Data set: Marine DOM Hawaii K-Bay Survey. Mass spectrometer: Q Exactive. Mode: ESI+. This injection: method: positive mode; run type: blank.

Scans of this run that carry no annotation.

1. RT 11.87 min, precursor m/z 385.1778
**Low (up to 4%)** 147.0136; 90.9768; 299.3439; 87.9771; 121.8448
**Mid (4 to 15%)** 181.9494
**High (15 to 50%)** 107.9669
**Top (over 50%)** 385.1792

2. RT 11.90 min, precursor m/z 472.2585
**Low (up to 4%)** 90.9768; 200.9522; 392.3417
**Mid (4 to 15%)** 249.0666; 368.3528
**High (15 to 50%)** 391.3378; 417.2556; 305.1293; 377.3222
**Top (over 50%)** 390.3345; 361.1929; 376.3188

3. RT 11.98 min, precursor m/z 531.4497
**Low (up to 4%)** 107.9666
**Mid (4 to 15%)** 90.9767; 195.1186; 158.9641; 226.9515
**Top (over 50%)** 194.1151

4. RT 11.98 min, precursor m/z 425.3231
**Low (up to 4%)** 90.9766; 358.1495; 408.6574; 95.0853
**Mid (4 to 15%)** 385.3074; 357.1482; 343.1313
**High (15 to 50%)** 425.3198
**Top (over 50%)** 385.1785

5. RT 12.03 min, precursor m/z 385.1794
**Mid (4 to 15%)** 90.9768; 181.9492; 147.0137; 327.9554; 80.9480; 320.8879; 104.0083
**High (15 to 50%)** 107.9668
**Top (over 50%)** 385.1786

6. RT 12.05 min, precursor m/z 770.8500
**Mid (4 to 15%)** 430.9148; 227.9553; 294.9388
**High (15 to 50%)** 158.9642; 90.9767; 362.9266
**Top (over 50%)** 226.9517

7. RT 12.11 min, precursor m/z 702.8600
**Low (up to 4%)** 87.0440
**Mid (4 to 15%)** 294.9371; 430.9137; 227.9548
**High (15 to 50%)** 90.9767; 362.9264
**Top (over 50%)** 226.9518; 158.9643

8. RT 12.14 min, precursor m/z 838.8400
**Low (up to 4%)** 498.9036
**Mid (4 to 15%)** 87.0441; 294.9395; 227.9548
**High (15 to 50%)** 158.9642; 90.9767; 362.9264; 430.9126
**Top (over 50%)** 226.9517

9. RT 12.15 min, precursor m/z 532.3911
**Mid (4 to 15%)** 243.9417; 263.0815
**High (15 to 50%)** 431.2713; 487.3345; 319.1453; 90.9767; 158.9643; 376.2129; 250.1775; 226.9520; 432.2742; 107.9669; 488.3381
**Top (over 50%)** 375.2088

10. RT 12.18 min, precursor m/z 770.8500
**Mid (4 to 15%)** 430.9135; 227.9553; 294.9379
**High (15 to 50%)** 158.9643; 90.9767; 362.9271
**Top (over 50%)** 226.9518

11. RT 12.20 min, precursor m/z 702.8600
**Low (up to 4%)** 87.0442
**Mid (4 to 15%)** 294.9384; 227.9551; 430.9133
**High (15 to 50%)** 158.9642; 90.9767; 362.9268
**Top (over 50%)** 226.9518

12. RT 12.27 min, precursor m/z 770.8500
**Low (up to 4%)** 227.9556
**Mid (4 to 15%)** 430.9141; 294.9389
**High (15 to 50%)** 158.9642; 90.9767; 362.9267
**Top (over 50%)** 226.9518

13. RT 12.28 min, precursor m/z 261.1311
**Low (up to 4%)** 90.9764; 249.1985
**Mid (4 to 15%)** 107.9668
**Top (over 50%)** 261.1308

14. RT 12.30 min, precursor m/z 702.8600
**Low (up to 4%)** 87.0441; 101.0597
**Mid (4 to 15%)** 294.9377; 227.9555; 430.9133
**High (15 to 50%)** 90.9767; 362.9263
**Top (over 50%)** 226.9517; 158.9642

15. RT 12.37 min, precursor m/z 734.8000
**Low (up to 4%)** 154.1227; 227.9541; 87.0440
**Mid (4 to 15%)** 171.1494; 294.9393
**High (15 to 50%)** 158.9642; 90.9766; 362.9268
**Top (over 50%)** 226.9518

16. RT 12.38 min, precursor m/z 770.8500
**Mid (4 to 15%)** 430.9134; 294.9366; 227.9553
**High (15 to 50%)** 158.9642; 90.9767; 362.9265
**Top (over 50%)** 226.9517

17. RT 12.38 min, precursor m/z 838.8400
**Low (up to 4%)** 227.9550
**Mid (4 to 15%)** 87.0443; 294.9388
**High (15 to 50%)** 158.9642; 90.9767; 362.9267; 430.9137
**Top (over 50%)** 226.9517

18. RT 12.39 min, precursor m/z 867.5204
**Low (up to 4%)** 465.2735; 129.9875; 361.4334; 77.0634
**Mid (4 to 15%)** 158.9641; 90.9767; 87.0443
**High (15 to 50%)** 226.9521
**Top (over 50%)** 867.5244

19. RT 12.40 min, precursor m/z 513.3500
**Mid (4 to 15%)** 257.2668; 290.1025; 90.9767; 284.2663; 174.9393; 242.9258
**High (15 to 50%)** 289.0984; 458.2913; 402.2292; 106.9505; 346.1657
**Top (over 50%)** 457.2868; 401.2253; 345.1624

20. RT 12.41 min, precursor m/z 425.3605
**Low (up to 4%)** 385.2314; 369.2991; 162.9977; 283.9635; 87.9410; 296.8704
**Mid (4 to 15%)** 385.1787; 357.1458; 90.9766
**Top (over 50%)** 425.3604

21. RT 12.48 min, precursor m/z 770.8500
**Low (up to 4%)** 227.9557; 294.9385
**Mid (4 to 15%)** 430.9141
**High (15 to 50%)** 158.9642; 90.9767; 362.9266
**Top (over 50%)** 226.9517

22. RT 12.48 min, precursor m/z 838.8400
**Low (up to 4%)** 87.0442
**Mid (4 to 15%)** 227.9549; 294.9386
**High (15 to 50%)** 158.9643; 90.9768; 362.9271; 430.9146
**Top (over 50%)** 226.9518

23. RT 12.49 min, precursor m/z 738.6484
**Mid (4 to 15%)** 87.0442
**High (15 to 50%)** 458.3798
**Top (over 50%)** 738.6486; 457.3767

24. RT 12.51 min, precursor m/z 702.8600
**Low (up to 4%)** 87.0443
**Mid (4 to 15%)** 294.9382; 430.9145; 227.9553
**High (15 to 50%)** 158.9643; 90.9767; 362.9266
**Top (over 50%)** 226.9518

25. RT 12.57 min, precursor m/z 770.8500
**Low (up to 4%)** 363.9306
**Mid (4 to 15%)** 430.9140; 227.9547; 294.9385
**High (15 to 50%)** 90.9767; 362.9268
**Top (over 50%)** 226.9517; 158.9642

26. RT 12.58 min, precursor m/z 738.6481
**High (15 to 50%)** 458.3798
**Top (over 50%)** 738.6485; 457.3765

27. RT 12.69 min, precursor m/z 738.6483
**Low (up to 4%)** 90.9767; 226.9518; 445.5036; 162.9980; 298.9708; 516.4765; 418.8654; 426.3154; 158.9642; 264.0735
**Mid (4 to 15%)** 458.3782; 87.0441
**Top (over 50%)** 738.6481; 457.3764

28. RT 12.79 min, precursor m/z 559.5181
**Low (up to 4%)** 226.9523; 91.9273; 135.0033; 90.9766; 117.0909; 357.1484; 354.1069; 416.0669; 520.2624; 251.1477
**High (15 to 50%)** 519.2608
**Top (over 50%)** 559.5173

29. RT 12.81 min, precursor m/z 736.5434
**Mid (4 to 15%)** 520.4353; 362.9265; 521.4362; 228.9561; 221.9128
**High (15 to 50%)** 107.9665; 75.1002; 243.9417
**Top (over 50%)** 226.9520; 90.9765; 158.9644

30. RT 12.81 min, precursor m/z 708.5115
**Mid (4 to 15%)** 327.0777; 384.1441
**High (15 to 50%)** 496.2692; 663.4540; 383.1409; 608.3949; 552.3319; 664.4571; 440.2067
**Top (over 50%)** 495.2659; 439.2034; 551.3286; 607.3914

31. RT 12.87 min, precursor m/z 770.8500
**Low (up to 4%)** 227.9548; 363.9306
**Mid (4 to 15%)** 430.9136; 294.9382
**High (15 to 50%)** 158.9643; 90.9767; 362.9268
**Top (over 50%)** 226.9518

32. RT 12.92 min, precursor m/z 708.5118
**Mid (4 to 15%)** 158.9640; 440.2053; 327.0778
**High (15 to 50%)** 439.2027; 607.3901; 663.4539; 551.3265; 496.2686; 383.1416; 608.3990; 664.4574; 90.9768; 226.9511
**Top (over 50%)** 495.2667

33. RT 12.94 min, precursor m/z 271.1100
**Low (up to 4%)** 149.0711; 260.7779
**Mid (4 to 15%)** 225.1099; 148.0870; 254.2485; 189.1135; 184.8894; 90.9769; 124.0872; 136.0060
**High (15 to 50%)** 231.1235; 162.9982
**Top (over 50%)** 135.0029; 230.1404

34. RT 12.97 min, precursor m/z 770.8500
**Mid (4 to 15%)** 430.9125; 227.9549; 294.9386
**High (15 to 50%)** 90.9766; 362.9267
**Top (over 50%)** 226.9516; 158.9642

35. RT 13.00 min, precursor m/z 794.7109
**Low (up to 4%)** 122.9518; 395.8649; 120.0235; 83.0913; 319.9588; 115.1146
**Mid (4 to 15%)** 226.9518; 158.9648; 458.3802; 514.4396; 90.9768
**High (15 to 50%)** 457.3764; 513.4378
**Top (over 50%)** 794.7122

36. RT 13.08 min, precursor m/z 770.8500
**Low (up to 4%)** 227.9550
**Mid (4 to 15%)** 430.9136; 294.9384
**High (15 to 50%)** 158.9643; 90.9767; 362.9265
**Top (over 50%)** 226.9518
